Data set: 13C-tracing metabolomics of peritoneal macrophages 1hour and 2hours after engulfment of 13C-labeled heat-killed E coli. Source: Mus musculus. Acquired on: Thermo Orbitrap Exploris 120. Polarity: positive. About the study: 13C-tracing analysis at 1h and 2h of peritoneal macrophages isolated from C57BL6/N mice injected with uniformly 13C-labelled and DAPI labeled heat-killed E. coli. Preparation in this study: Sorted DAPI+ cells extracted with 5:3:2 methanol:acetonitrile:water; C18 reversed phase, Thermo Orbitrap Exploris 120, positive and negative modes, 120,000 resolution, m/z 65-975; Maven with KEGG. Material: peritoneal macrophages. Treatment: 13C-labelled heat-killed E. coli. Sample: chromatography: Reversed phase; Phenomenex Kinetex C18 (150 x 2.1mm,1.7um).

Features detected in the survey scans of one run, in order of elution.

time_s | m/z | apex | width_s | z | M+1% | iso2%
37 | 257.074 | 2.2e5 | 4 | - | - | -
37 | 177.135 | 2.2e5 | 1 | - | - | -
37 | 358.821 | 2.1e5 | 2 | - | - | -
37 | 329.924 | 2.1e5 | 1 | - | - | -
37 | 163.110 | 2.0e5 | 1 | - | - | -
37 | 248.124 | 1.9e5 | 2 | - | - | -
37 | 428.030 | 1.8e5 | 2 | - | - | -
37 | 490.031 | 1.6e5 | 2 | - | - | -
37 | 237.996 | 1.6e5 | 2 | - | - | -
37 | 404.848 | 1.2e5 | 2 | - | - | -
37 | 336.840 | 1.2e5 | 3 | - | - | -
37 | 322.863 | 1.2e5 | 3 | - | - | -
37 | 468.049 | 1.1e5 | 2 | - | - | -
37 | 276.836 | 1.1e5 | 3 | - | - | -
37 | 409.960 | 1.0e5 | 2 | - | - | -
37 | 159.076 | 9.6e4 | 2 | - | - | -
37 | 103.039 | 7.6e4 | 2 | - | - | -
37 | 102.092 | 7.4e4 | 2 | - | - | -
37 | 140.011 | 6.6e4 | 2 | - | - | -
38 | 119.090 | 8.7e5 | 2 | - | - | -
38 | 235.165 | 4.6e5 | 1 | - | - | -
38 | 216.014 | 3.8e5 | 2 | - | - | -
38 | 346.041 | 2.3e5 | 2 | - | - | -
38 | 568.185 | 2.2e5 | 2 | - | - | -
38 | 74.060 | 1.8e5 | 3 | - | - | -
38 | 234.025 | 1.7e5 | 4 | - | - | -
38 | 221.113 | 1.6e5 | 1 | - | - | -
38 | 252.946 | 1.1e5 | 2 | - | - | -
38 | 398.840 | 1.1e5 | 2 | - | - | -
38 | 205.068 | 9.1e4 | 2 | - | - | -
38 | 187.071 | 8.7e4 | 2 | - | - | -
38 | 368.023 | 8.6e4 | 1 | - | - | -
38 | 262.103 | 7.2e4 | 2 | - | - | -
38 | 161.092 | 7.4e5 | 1 | - | - | -
38 | 263.146 | 5.9e5 | 1 | - | - | -
38 | 332.095 | 5.1e5 | 1 | - | - | -
38 | 154.059 | 3.9e5 | 1 | - | - | -
38 | 218.113 | 3.7e5 | 3 | - | - | -
38 | 133.074 | 3.0e5 | 2 | - | - | -
38 | 310.113 | 2.5e5 | 1 | - | - | -
38 | 332.562 | 2.1e5 | 1 | - | - | -
38 | 119.086 | 1.9e5 | 4 | - | - | -
38 | 432.976 | 1.6e5 | 3 | - | - | -
38 | 354.077 | 1.5e5 | 1 | - | - | -
38 | 156.042 | 1.4e5 | 2 | - | - | -
38 | 240.925 | 1.3e5 | 5 | - | - | -
38 | 240.095 | 1.3e5 | 4 | - | - | -
38 | 365.105 | 9.6e4 | 2 | - | - | -
38 | 397.000 | 7.3e4 | 1 | - | - | -
38 | 124.023 | 7.2e4 | 2 | - | - | -
38 | 478.051 | 7.1e4 | 1 | - | - | -
38 | 420.822 | 6.9e4 | 2 | - | - | -
38 | 192.987 | 6.5e4 | 2 | - | - | -
38 | 457.021 | 1.1e6 | 2 | 1 | 10 | -
38 | 479.003 | 6.2e5 | 2 | - | - | -
38 | 369.007 | 5.8e5 | 1 | - | - | -
38 | 191.103 | 4.1e5 | 2 | - | - | -
38 | 417.002 | 3.9e5 | 2 | - | - | -
38 | 219.097 | 3.4e5 | 1 | - | - | -
38 | 406.132 | 3.1e5 | 2 | - | - | -
38 | 484.059 | 2.5e5 | 2 | - | - | -
38 | 494.977 | 2.5e5 | 2 | - | - | -
38 | 438.984 | 2.4e5 | 1 | - | - | -
38 | 70.065 | 2.1e5 | 1 | - | - | -
38 | 500.985 | 2.0e5 | 2 | - | - | -
38 | 283.019 | 1.8e5 | 5 | - | - | -
38 | 418.999 | 1.7e5 | 1 | - | - | -
38 | 183.074 | 1.6e5 | 1 | - | - | -
38 | 213.085 | 1.3e5 | 2 | - | - | -
38 | 664.117 | 1.3e5 | 1 | - | - | -
38 | 488.967 | 1.2e5 | 1 | - | - | -
38 | 673.117 | 1.1e5 | 1 | - | - | -
38 | 460.252 | 9.8e4 | 1 | - | - | -
38 | 592.954 | 8.9e4 | 1 | - | - | -
38 | 516.959 | 7.8e4 | 1 | - | - | -
38 | 749.112 | 6.3e4 | 1 | - | - | -
38 | 440.981 | 6.1e4 | 2 | - | - | -
39 | 325.043 | 7.6e5 | 2 | - | - | -
39 | 255.145 | 5.4e5 | 1 | - | - | -
39 | 375.018 | 4.8e5 | 2 | - | - | -
39 | 230.964 | 3.2e5 | 5 | - | - | -
39 | 462.077 | 3.0e5 | 4 | - | - | -
39 | 582.061 | 2.5e5 | 5 | - | - | -
39 | 87.081 | 2.0e5 | 1 | - | - | -
39 | 333.052 | 1.9e5 | 3 | - | - | -
39 | 598.962 | 1.7e5 | 3 | - | - | -
39 | 362.999 | 1.6e5 | 1 | - | - | -
39 | 315.067 | 1.5e5 | 1 | - | - | -
39 | 506.040 | 1.5e5 | 2 | - | - | -
39 | 651.135 | 1.4e5 | 3 | - | - | -
39 | 73.275 | 1.4e5 | 1 | - | - | -
39 | 422.106 | 1.3e5 | 1 | - | - | -
39 | 384.981 | 1.2e5 | 1 | - | - | -
39 | 451.013 | 1.1e5 | 1 | - | - | -
39 | 487.950 | 1.1e5 | 1 | - | - | -
39 | 604.018 | 9.7e4 | 1 | - | - | -
39 | 558.943 | 9.0e4 | 1 | - | - | -
39 | 390.990 | 8.2e4 | 1 | - | - | -
39 | 350.923 | 6.8e4 | 2 | - | - | -
39 | 435.039 | 6.8e5 | 2 | 1 | 15 | -
39 | 135.084 | 4.7e5 | 2 | - | - | -
39 | 392.034 | 3.9e5 | 1 | - | - | -
39 | 629.153 | 3.6e5 | 2 | 1 | 19 | -
39 | 472.995 | 3.4e5 | 4 | - | - | -
39 | 131.104 | 3.0e5 | 1 | - | - | -
39 | 246.181 | 2.9e5 | 2 | - | - | -
39 | 554.998 | 2.6e5 | 4 | - | - | -
39 | 389.973 | 2.5e5 | 4 | - | - | -
39 | 576.980 | 1.9e5 | 2 | - | - | -
39 | 582.036 | 1.5e5 | 2 | - | - | -
39 | 101.096 | 1.3e5 | 2 | - | - | -
39 | 230.096 | 1.1e6 | 1 | 1 | 11 | -
39 | 263.016 | 1.1e6 | 1 | - | - | -
39 | 274.187 | 7.9e5 | 2 | - | - | -
39 | 393.018 | 7.3e5 | 1 | - | - | -
39 | 232.129 | 3.6e5 | 2 | - | - | -
39 | 490.995 | 3.6e5 | 1 | - | - | -
39 | 408.029 | 3.4e5 | 1 | - | - | -
39 | 282.179 | 3.0e5 | 2 | - | - | -
39 | 315.092 | 1.9e5 | 7 | - | - | -
39 | 176.128 | 1.7e5 | 1 | - | - | -
39 | 251.014 | 1.3e5 | 2 | - | - | -
39 | 80.050 | 9.0e4 | 2 | - | - | -
39 | 114.074 | 8.6e4 | 3 | - | - | -
39 | 187.108 | 1.2e6 | 1 | - | - | -
39 | 144.605 | 9.8e5 | 1 | - | - | -
39 | 314.668 | 5.5e5 | 1 | - | - | -
39 | 104.071 | 3.8e5 | 2 | - | - | -
39 | 387.010 | 2.9e5 | 1 | - | - | -
39 | 287.117 | 2.5e5 | 1 | - | - | -
39 | 227.100 | 2.0e5 | 2 | - | - | -
39 | 112.051 | 1.9e5 | 2 | - | - | -
39 | 315.069 | 1.9e5 | 3 | - | - | -
39 | 162.076 | 1.8e5 | 2 | - | - | -
39 | 315.090 | 1.7e5 | 4 | - | - | -
39 | 78.770 | 7.5e4 | 4 | - | - | -
40 | 307.083 | 1.2e6 | 1 | - | - | -
40 | 161.597 | 8.8e5 | 1 | - | - | -
40 | 533.863 | 8.5e5 | 1 | - | - | -
40 | 163.053 | 7.3e5 | 1 | - | - | -
40 | 667.077 | 6.9e5 | 1 | - | - | -
40 | 268.104 | 6.5e5 | 1 | - | - | -
40 | 638.806 | 6.1e5 | 1 | - | - | -
40 | 375.206 | 5.6e5 | 1 | - | - | -
40 | 244.165 | 4.8e5 | 1 | - | - | -
40 | 310.176 | 4.7e5 | 2 | - | - | -
40 | 534.063 | 4.6e5 | 1 | - | - | -
40 | 622.075 | 4.5e5 | 1 | - | - | -
40 | 148.096 | 4.0e5 | 1 | - | - | -
40 | 306.159 | 3.6e5 | 2 | - | - | -
40 | 177.039 | 3.5e5 | 1 | - | - | -
40 | 296.124 | 3.1e5 | 1 | - | - | -
40 | 268.126 | 3.1e5 | 2 | - | - | -
40 | 241.116 | 3.1e5 | 1 | - | - | -
40 | 524.957 | 2.7e5 | 1 | - | - | -
40 | 307.187 | 2.6e5 | 1 | - | - | -
40 | 179.048 | 2.5e5 | 1 | - | - | -
40 | 272.171 | 2.4e5 | 1 | - | - | -
40 | 173.092 | 2.1e5 | 2 | - | - | -
40 | 244.129 | 1.8e5 | 3 | - | - | -
40 | 201.087 | 1.5e5 | 3 | - | - | -
40 | 318.025 | 1.5e5 | 1 | - | - | -
40 | 241.154 | 1.1e6 | 1 | - | - | -
40 | 346.047 | 1.1e6 | 1 | - | - | -
40 | 260.160 | 9.9e5 | 1 | - | - | -
40 | 771.234 | 9.7e5 | 1 | - | - | -
40 | 233.149 | 9.6e5 | 1 | - | - | -
40 | 269.113 | 8.9e5 | 1 | - | - | -
40 | 269.088 | 8.9e5 | 1 | - | - | -
40 | 322.187 | 8.7e5 | 1 | - | - | -
40 | 239.102 | 8.6e5 | 1 | - | - | -
40 | 247.129 | 8.3e5 | 1 | - | - | -
40 | 384.772 | 7.7e5 | 1 | - | - | -
40 | 229.154 | 7.6e5 | 1 | - | - | -
40 | 374.037 | 7.5e5 | 1 | - | - | -
40 | 310.139 | 7.4e5 | 1 | - | - | -
40 | 169.035 | 7.1e5 | 1 | - | - | -
40 | 233.113 | 7.1e5 | 1 | - | - | -
40 | 307.044 | 7.0e5 | 1 | - | - | -
40 | 638.556 | 6.9e5 | 1 | 2 | 82 | -
40 | 102.128 | 6.5e5 | 1 | - | - | -
40 | 159.028 | 6.4e5 | 1 | - | - | -
40 | 293.085 | 4.8e5 | 8 | - | - | -
40 | 359.204 | 4.7e5 | 1 | - | - | -
40 | 666.827 | 4.5e5 | 1 | - | - | -
40 | 236.998 | 4.5e5 | 1 | - | - | -
40 | 303.145 | 4.3e5 | 1 | - | - | -
40 | 450.032 | 4.3e5 | 1 | - | - | -
40 | 262.165 | 4.2e5 | 1 | - | - | -
40 | 104.053 | 4.1e5 | 1 | - | - | -
40 | 754.230 | 4.0e5 | 1 | - | - | -
40 | 622.326 | 3.7e5 | 1 | - | - | -
40 | 277.032 | 3.5e5 | 2 | - | - | -
40 | 251.069 | 3.4e5 | 1 | - | - | -
40 | 139.050 | 3.2e5 | 1 | - | - | -
40 | 924.278 | 3.0e5 | 1 | - | - | -
40 | 472.014 | 2.9e5 | 1 | - | - | -
40 | 316.163 | 2.8e5 | 1 | - | - | -
40 | 332.057 | 2.7e5 | 3 | - | - | -
40 | 194.117 | 2.6e5 | 1 | - | - | -
